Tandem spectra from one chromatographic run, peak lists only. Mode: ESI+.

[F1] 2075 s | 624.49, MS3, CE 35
310.2350, int 2
315.3505, int 2
369.2971, int 3
377.1558, int 3
381.2498, int 2
394.3552, int 2
395.4311, int 2
409.2217, int 15
412.3547, int 5
414.4631, int 3
428.4713, int 7
478.2965, int 3
492.8095, int 3
496.3664, int 9
511.5099, int 7
525.4915, int 19
527.4584, int 2
537.4230, int 8
547.3876, int 5
561.6461, int 2
565.4949, int 26
578.2392, int 2
588.3362, int 16
589.4010, int 15
596.6149, int 22
606.5053, int 100
607.4363, int 8

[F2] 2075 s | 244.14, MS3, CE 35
101.1606, int 3
129.9730, int 11
147.0203, int 100
198.3797, int 2
226.0322, int 12
227.0726, int 97

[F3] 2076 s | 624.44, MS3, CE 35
282.0410, int 2
310.2601, int 5
315.3533, int 6
377.5005, int 3
381.4174, int 3
395.1664, int 3
396.3939, int 3
409.4019, int 8
410.3835, int 3
412.4118, int 8
414.4045, int 3
428.2518, int 7
475.5023, int 3
493.3253, int 8
496.1973, int 3
511.4118, int 7
525.5035, int 29
537.4946, int 8
547.5685, int 3
555.3061, int 3
565.4869, int 19
588.5676, int 19
589.5820, int 7
596.5738, int 17
606.4415, int 100
607.4047, int 8

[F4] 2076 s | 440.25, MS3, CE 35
130.0060, int 3
147.0796, int 2
227.0193, int 2
244.1984, int 100

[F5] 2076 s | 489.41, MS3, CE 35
147.0834, int 4
226.2350, int 3
227.0482, int 11
244.1416, int 100
245.2929, int 5
310.0997, int 3
343.0843, int 3
366.8389, int 4
402.3071, int 8
407.4915, int 9
408.6176, int 3
416.3149, int 21
425.1065, int 7
425.9291, int 3
440.4126, int 31
467.0134, int 10
480.6531, int 29
482.4057, int 2

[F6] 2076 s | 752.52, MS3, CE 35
504.3718, int 3
522.3468, int 5
537.4899, int 12
705.5467, int 2
707.5391, int 2
716.9221, int 5
717.5860, int 5
724.5474, int 4
734.5464, int 96
735.5351, int 100

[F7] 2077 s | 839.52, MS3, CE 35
394.3990, int 7
414.2709, int 8
428.5806, int 7
499.3753, int 9
512.1393, int 10
537.4546, int 18
565.5532, int 6
589.3090, int 12
606.5859, int 13
611.3802, int 7
624.5568, int 72
625.4683, int 7
627.0495, int 19
627.7204, int 7
629.3562, int 6
643.4758, int 59
671.2650, int 7
726.5844, int 14
740.5643, int 6
742.5135, int 9
752.6920, int 7
785.9958, int 7
786.7276, int 23
803.3223, int 10
804.6628, int 15
811.5889, int 36
821.4669, int 100
822.3935, int 28

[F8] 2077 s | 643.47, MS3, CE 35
268.1079, int 3
284.9973, int 3
325.9991, int 3
329.0037, int 3
378.2846, int 7
393.2384, int 15
395.4229, int 3
401.2707, int 4
410.3306, int 3
428.3660, int 17
429.3742, int 4
431.1852, int 3
494.3743, int 5
497.4457, int 6
498.0970, int 2
512.3711, int 27
515.4705, int 4
526.2272, int 5
530.2582, int 6
544.3736, int 9
572.3262, int 3
590.4717, int 14
591.3666, int 4
607.6196, int 10
608.5375, int 18
615.3874, int 4
625.3559, int 100
626.6191, int 30

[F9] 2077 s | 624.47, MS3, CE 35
310.4302, int 3
315.2573, int 5
325.2701, int 2
350.5767, int 2
353.5750, int 3
369.4794, int 2
377.3818, int 2
379.2456, int 2
394.7473, int 3
395.5160, int 3
409.2346, int 8
412.4606, int 13
414.5314, int 3
428.3135, int 8
493.4300, int 6
496.3781, int 12
511.4337, int 4
525.5164, int 34
527.4332, int 4
537.4453, int 14
547.5092, int 7
565.3912, int 41
571.5424, int 3
588.5724, int 15
589.3611, int 14
596.3409, int 32
606.4734, int 100
607.4070, int 12

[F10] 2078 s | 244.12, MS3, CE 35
129.7827, int 9
147.0105, int 100
208.9978, int 2
226.1154, int 11
227.0645, int 89

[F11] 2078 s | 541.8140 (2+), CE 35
244.0892, int 26
440.2652, int 14
468.8612, int 2
530.4135, int 3
532.8953, int 6
553.3932, int 2
643.4479, int 30
821.5483, int 2
839.5637, int 100
840.6017, int 9
867.5453, int 7

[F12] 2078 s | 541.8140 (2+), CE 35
216.1150, int 2
244.1712, int 32
440.2831, int 15
441.3723, int 3
469.0543, int 3
530.4189, int 4
533.0740, int 8
643.4390, int 29
644.5040, int 8
821.5244, int 3
839.5413, int 100
840.5722, int 38
867.5873, int 8
868.6589, int 4

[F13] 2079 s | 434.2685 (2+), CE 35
147.0611, int 3
216.2114, int 3
227.1567, int 2
244.1054, int 65
315.2510, int 2
329.3458, int 10
369.2419, int 5
393.2884, int 6
410.4049, int 19
411.3653, int 3
428.4055, int 21
525.4157, int 4
553.3075, int 5
624.4553, int 100
625.4469, int 3
652.3860, int 10
721.5989, int 2

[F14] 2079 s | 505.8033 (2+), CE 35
246.1745, int 3
425.7870, int 3
430.7096, int 8
431.3475, int 4
439.9610, int 16
488.4830, int 6
496.9853, int 100
564.3943, int 3
635.4101, int 4
747.7805, int 3
748.5421, int 13
765.5809, int 4
861.5532, int 15
862.6638, int 4
878.6768, int 3

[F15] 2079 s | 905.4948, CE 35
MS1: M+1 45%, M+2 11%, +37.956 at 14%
529.2866, int 2
598.3228, int 3
616.3907, int 3
681.3273, int 10
682.4106, int 2
699.3853, int 18
705.4346, int 3
717.3945, int 16
734.2491, int 9
735.3577, int 2
752.3538, int 50
753.3365, int 3
770.3619, int 81
788.4045, int 100
851.2698, int 2
869.4819, int 23
887.4307, int 14

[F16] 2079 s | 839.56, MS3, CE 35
414.9356, int 4
476.4009, int 4
495.2413, int 5
512.6254, int 4
530.2728, int 8
537.3519, int 39
589.3412, int 8
606.4211, int 26
607.6110, int 5
609.6812, int 6
622.3598, int 4
624.4384, int 94
627.5211, int 20
643.4636, int 42
708.7832, int 12
709.9490, int 5
726.5175, int 21
740.4561, int 6
742.5185, int 10
752.6390, int 4
762.3836, int 4
786.4636, int 20
794.4194, int 10
804.0352, int 14
804.8251, int 6
811.5346, int 41
821.5593, int 100
822.6019, int 22

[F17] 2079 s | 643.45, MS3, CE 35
216.1038, int 3
233.1664, int 2
297.3493, int 2
303.2150, int 5
341.1470, int 5
384.2625, int 2
387.1398, int 2
393.2610, int 18
410.4604, int 6
426.3796, int 3
428.3788, int 41
469.4810, int 2
477.5436, int 4
495.3521, int 6
512.3256, int 8
526.4551, int 3
544.3829, int 7
556.4698, int 3
566.4704, int 4
580.4133, int 3
584.4370, int 5
589.8885, int 6
590.5994, int 11
607.5654, int 10
608.3874, int 10
615.4138, int 18
625.4681, int 100
626.4338, int 18

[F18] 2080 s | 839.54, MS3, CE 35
393.7262, int 3
394.4845, int 3
431.4315, int 5
511.4172, int 4
530.5227, int 7
537.4673, int 30
589.3869, int 6
606.4123, int 15
607.4528, int 4
609.4045, int 7
624.4393, int 83
625.4627, int 7
626.5552, int 4
627.4949, int 18
643.4119, int 42
697.3557, int 4
708.4453, int 4
726.4969, int 14
740.5564, int 10
742.6030, int 5
752.5734, int 6
785.8873, int 7
786.5953, int 19
803.5787, int 7
804.4957, int 11
811.6021, int 38
821.5110, int 100
822.6311, int 21

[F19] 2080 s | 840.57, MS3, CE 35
413.0358, int 5
414.2927, int 9
537.4781, int 31
538.4567, int 10
590.4855, int 11
607.5280, int 9
609.4611, int 8
610.6210, int 6
624.5383, int 27
625.5067, int 75
626.7175, int 13
627.9151, int 21
643.3857, int 18
644.3453, int 39
727.3695, int 7
741.4615, int 7
742.6823, int 5
769.5583, int 6
781.5742, int 6
786.1992, int 5
787.4666, int 29
803.4615, int 9
805.4736, int 7
812.0590, int 16
812.6883, int 28
821.6461, int 27
822.6349, int 100
823.5122, int 17

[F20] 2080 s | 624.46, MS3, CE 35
196.9847, int 3
297.3541, int 2
310.2474, int 5
377.0934, int 3
379.3301, int 3
393.2050, int 3
409.3218, int 10
410.2408, int 4
412.4112, int 14
414.4562, int 5
428.4153, int 9
438.4568, int 4
479.4135, int 3
493.5417, int 7
496.2694, int 13
508.6921, int 3
511.5373, int 9
525.4609, int 28
537.4960, int 14
547.4810, int 7
560.5030, int 5
565.4713, int 28
588.3911, int 7
589.3587, int 18
594.4774, int 4
596.5419, int 29
606.4514, int 100
607.4748, int 12

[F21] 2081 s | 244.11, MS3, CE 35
101.0341, int 3
130.0467, int 12
147.0324, int 100
226.1328, int 16
227.1553, int 85

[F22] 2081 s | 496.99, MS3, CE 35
227.0813, int 2
246.2085, int 4
317.7809, int 2
324.7529, int 2
360.2611, int 6
365.7306, int 5
367.3906, int 5
372.9534, int 3
374.3348, int 34
381.4319, int 8
408.3384, int 8
416.9422, int 100
418.3320, int 2
422.0259, int 10
422.8925, int 4
430.8959, int 89
431.9727, int 10
474.1587, int 3
479.8835, int 5
480.6451, int 2
488.4121, int 90

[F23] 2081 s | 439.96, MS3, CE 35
268.3304, int 4
297.8203, int 2
358.9569, int 3
366.9476, int 2
381.6905, int 4
383.2892, int 21
385.1851, int 10
408.6980, int 4
417.1153, int 29
422.4342, int 10
425.8700, int 53
426.6814, int 3
431.0458, int 100
432.0838, int 4
433.6241, int 3

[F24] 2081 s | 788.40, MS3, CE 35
543.3400, int 4
561.2858, int 3
624.3417, int 7
642.3708, int 9
660.4549, int 8
671.5125, int 3
734.2607, int 14
735.2120, int 4
752.4692, int 73
753.3944, int 5
760.4511, int 3
770.4249, int 100
771.3091, int 4

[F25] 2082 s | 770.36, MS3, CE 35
424.2943, int 2
462.6531, int 2
525.2357, int 3
543.3448, int 2
582.5184, int 3
600.3557, int 3
624.2413, int 3
635.8813, int 2
642.3042, int 3
669.5606, int 2
682.1278, int 2
708.2706, int 4
734.3459, int 39
735.3108, int 6
752.3372, int 100
753.4034, int 16

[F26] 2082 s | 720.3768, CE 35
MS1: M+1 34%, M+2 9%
359.1391, int 2
362.2952, int 2
385.1599, int 2
424.1614, int 11
433.3191, int 4
442.2878, int 12
460.2902, int 12
510.2435, int 2
519.3207, int 16
527.2170, int 2
532.3473, int 6
537.2490, int 57
545.2592, int 5
555.2634, int 100
573.2753, int 76
666.3105, int 4
684.3881, int 9
702.3618, int 27

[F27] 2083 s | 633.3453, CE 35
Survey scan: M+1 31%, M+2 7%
215.0421, int 3
337.1417, int 3
355.2180, int 6
362.1363, int 11
373.1873, int 17
397.1412, int 4
423.3091, int 3
433.2923, int 17
440.2486, int 3
450.2569, int 43
458.3058, int 10
468.2425, int 100
486.2979, int 64
579.3119, int 3
597.3629, int 9
615.4323, int 24

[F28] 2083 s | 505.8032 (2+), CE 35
246.2417, int 3
425.7332, int 3
430.7432, int 8
431.4333, int 3
439.8500, int 17
488.3242, int 8
496.9624, int 100
564.4911, int 3
635.4913, int 5
747.9186, int 3
748.5329, int 12
749.4781, int 2
765.4852, int 5
861.4855, int 19
862.5756, int 4
878.6057, int 2

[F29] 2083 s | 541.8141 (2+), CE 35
244.1456, int 24
440.3538, int 12
530.3328, int 3
533.0051, int 6
643.3925, int 25
644.5338, int 3
839.5308, int 100
840.6099, int 12
867.5825, int 5

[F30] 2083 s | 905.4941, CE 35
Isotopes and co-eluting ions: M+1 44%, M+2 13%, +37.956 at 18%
529.2411, int 3
582.1951, int 3
598.2227, int 3
600.5118, int 2
616.4456, int 5
663.3074, int 3
681.3239, int 12
699.3687, int 19
705.3065, int 3
717.3934, int 19
734.2739, int 10
735.4118, int 3
752.3001, int 56
753.3568, int 4
770.3770, int 80
788.4964, int 100
851.4409, int 4
869.4953, int 21
887.4120, int 15

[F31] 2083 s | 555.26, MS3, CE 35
367.1420, int 5
385.1044, int 2
401.3857, int 2
424.1656, int 5
438.2443, int 2
466.0965, int 2
484.3680, int 4
519.2302, int 37
527.3478, int 6
537.2336, int 100

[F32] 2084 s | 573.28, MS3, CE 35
519.2615, int 4
536.6663, int 3
537.3484, int 46
545.2984, int 2
555.2964, int 100

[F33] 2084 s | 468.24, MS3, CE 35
337.1922, int 4
355.2877, int 2
379.1570, int 3
397.2802, int 5
422.3263, int 6
424.3227, int 3
440.3618, int 9
450.2811, int 100

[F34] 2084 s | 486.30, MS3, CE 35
272.0305, int 3
397.1903, int 4
450.3225, int 18
458.3583, int 3
468.3238, int 100

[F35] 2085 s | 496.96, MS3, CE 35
246.1891, int 3
298.0283, int 2
303.7779, int 2
324.7965, int 9
325.6313, int 2
338.7818, int 6
359.3636, int 2
360.3780, int 4
365.3793, int 3
367.3980, int 4
374.3961, int 29
381.5479, int 3
395.2343, int 2
408.4799, int 12
416.9532, int 82
422.1443, int 10
423.0660, int 3
430.9082, int 100
431.8749, int 8
440.0388, int 9
474.4305, int 3
479.4759, int 3
488.3627, int 92
489.0063, int 17

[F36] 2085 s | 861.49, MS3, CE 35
353.1974, int 3
368.2142, int 5
381.2610, int 4
463.4418, int 4
481.2094, int 13
494.3654, int 23
536.4163, int 5
564.3379, int 16
577.3080, int 3
594.3973, int 4
596.5889, int 4
618.1910, int 4
620.4451, int 5
622.4832, int 100
640.4882, int 7
665.5216, int 33
677.3676, int 16
679.8137, int 4
719.6246, int 12
748.6072, int 6
758.4542, int 9
774.6987, int 3
790.5421, int 4
816.7855, int 8
817.7775, int 3
833.5842, int 46
843.6299, int 42
844.5599, int 23

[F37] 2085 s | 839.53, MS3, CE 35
341.3196, int 4
377.4816, int 4
382.1196, int 3
395.3708, int 3
412.6465, int 3
515.3888, int 3
530.3563, int 7
537.5006, int 32
589.3000, int 10
596.4269, int 4
606.4964, int 26
609.6445, int 4
623.8735, int 7
624.5072, int 84
625.5635, int 8
627.3809, int 18
643.5208, int 41
726.4882, int 10
740.6656, int 5
768.7458, int 6
786.4308, int 12
787.5964, int 3
794.5677, int 4
803.4576, int 4
804.6009, int 4
811.4984, int 32
821.4658, int 100
822.4901, int 21

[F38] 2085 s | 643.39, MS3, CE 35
233.0663, int 5
363.2311, int 3
393.2502, int 7
410.4557, int 6
428.3920, int 27
495.0224, int 3
508.5583, int 3
512.3436, int 19
515.2019, int 2
526.2911, int 6
530.7371, int 4
572.1303, int 7
581.4263, int 3
590.3305, int 10
591.4312, int 2
597.5551, int 7
598.6102, int 4
607.4224, int 11
608.3614, int 21
615.5303, int 18
625.4048, int 100
626.4317, int 11

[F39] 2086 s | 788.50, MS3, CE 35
442.2048, int 2
606.4445, int 4
624.3670, int 9
642.3196, int 7
654.0522, int 3
660.3553, int 4
689.3657, int 4
734.3522, int 10
735.1406, int 3
752.3613, int 63
753.4124, int 6
770.4509, int 100
771.5050, int 4

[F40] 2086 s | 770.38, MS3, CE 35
424.0009, int 2
525.1322, int 7
552.4702, int 2
582.5391, int 4
600.2814, int 2
624.2438, int 5
642.3411, int 3
671.4456, int 3
716.5045, int 4
717.3675, int 3
726.4471, int 2
734.3273, int 38
735.4872, int 9
752.3520, int 100
753.4798, int 12

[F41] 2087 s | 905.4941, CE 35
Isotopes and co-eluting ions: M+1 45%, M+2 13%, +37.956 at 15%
529.3464, int 3
580.3193, int 2
582.2387, int 2
598.3416, int 3
616.4627, int 3
642.3415, int 2
660.4196, int 2
664.4177, int 2
681.3398, int 11
682.3265, int 3
699.4136, int 20
705.4689, int 3
717.4720, int 17
734.3361, int 12
735.3126, int 4
752.3169, int 59
753.2692, int 4
770.3823, int 87
788.4722, int 100
851.4106, int 5
869.5109, int 24
887.4391, int 18

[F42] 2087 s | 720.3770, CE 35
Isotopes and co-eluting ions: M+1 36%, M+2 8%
359.2073, int 3
362.1096, int 2
367.2374, int 3
385.0640, int 2
424.2262, int 10
433.3311, int 4
442.2717, int 11
460.2527, int 13
519.2380, int 15
527.3282, int 2
532.3941, int 6
537.2441, int 55
545.2919, int 3
555.2940, int 100
573.2800, int 76
666.3594, int 3
684.2686, int 8
702.4079, int 24

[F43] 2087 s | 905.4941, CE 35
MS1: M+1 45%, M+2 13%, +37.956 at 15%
529.4330, int 2
598.3459, int 3
616.4627, int 3
681.3770, int 11
682.4253, int 3
699.3649, int 18
700.4611, int 3
705.3810, int 2
717.4307, int 13
734.3159, int 8
735.4173, int 4
752.3704, int 49
753.3390, int 10
770.4007, int 76
771.4134, int 12
788.3514, int 100
789.4760, int 15
851.4325, int 3
869.3860, int 19
870.4331, int 5
887.4153, int 13
888.4307, int 4

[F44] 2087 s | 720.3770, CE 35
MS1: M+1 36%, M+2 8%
359.2025, int 3
362.2664, int 4
424.2136, int 7
433.2443, int 4
442.1718, int 11
443.2832, int 3
460.2653, int 14
461.2357, int 3
519.2541, int 11
520.2598, int 5
532.2669, int 8
537.2840, int 52
538.3020, int 16
545.2809, int 3
555.2993, int 100
556.3819, int 29
573.3193, int 92
574.3953, int 20
666.4705, int 3
684.3607, int 7
685.3650, int 3
702.3575, int 23
703.4899, int 8

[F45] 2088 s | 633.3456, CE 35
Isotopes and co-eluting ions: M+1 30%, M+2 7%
215.0435, int 3
261.0917, int 2
337.3257, int 3
355.2349, int 7
362.2029, int 8
373.2141, int 15
397.1979, int 5
422.2499, int 2
433.2733, int 18
440.2009, int 3
450.2908, int 40
458.3335, int 7
468.2760, int 100
486.3068, int 62
579.3959, int 4
597.4003, int 11
615.3521, int 27

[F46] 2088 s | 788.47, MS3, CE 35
525.3522, int 3
582.3396, int 2
600.4151, int 2
624.3193, int 8
642.3851, int 10
660.2844, int 7
671.5294, int 2
734.2944, int 12
735.3418, int 5
752.3841, int 66
753.1701, int 9
770.4123, int 100
771.5347, int 5

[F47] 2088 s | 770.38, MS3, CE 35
525.2538, int 7
552.0878, int 3
553.2551, int 3
582.2727, int 5
606.3491, int 2
624.2974, int 3
642.4503, int 4
652.1053, int 3
652.9151, int 3
669.3624, int 2
716.3729, int 5
717.3401, int 2
726.4595, int 3
734.3374, int 49
735.3731, int 11
752.3388, int 100
753.4210, int 11

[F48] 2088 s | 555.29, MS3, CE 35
367.2239, int 4
424.2094, int 3
466.1357, int 3
484.1795, int 4
509.3582, int 2
511.2872, int 3
519.4213, int 38
527.4604, int 5
537.2454, int 100

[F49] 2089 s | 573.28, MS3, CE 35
519.2570, int 4
537.2443, int 63
545.0170, int 3
555.3479, int 100

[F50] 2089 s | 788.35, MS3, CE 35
525.3812, int 2
606.3237, int 3
624.3373, int 8
642.3992, int 9
660.3924, int 5
671.2043, int 2
689.1921, int 2
734.3433, int 9
735.3455, int 4
752.3896, int 64
753.5328, int 4
760.5074, int 2
770.3874, int 100
771.2038, int 3

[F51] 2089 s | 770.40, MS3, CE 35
525.1097, int 4
535.3801, int 2
543.1047, int 2
553.0784, int 2
582.3493, int 7
600.3345, int 4
642.3211, int 3
716.4437, int 4
717.2473, int 2
725.4749, int 3
734.3411, int 32
735.3597, int 7
752.3495, int 100
753.4310, int 12

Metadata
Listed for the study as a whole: food metagenome, blank sample
Mass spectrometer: LTQ-FT (Thermo Fisher Scientific)
This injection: food: Yogurt; organism: food metagenome
Data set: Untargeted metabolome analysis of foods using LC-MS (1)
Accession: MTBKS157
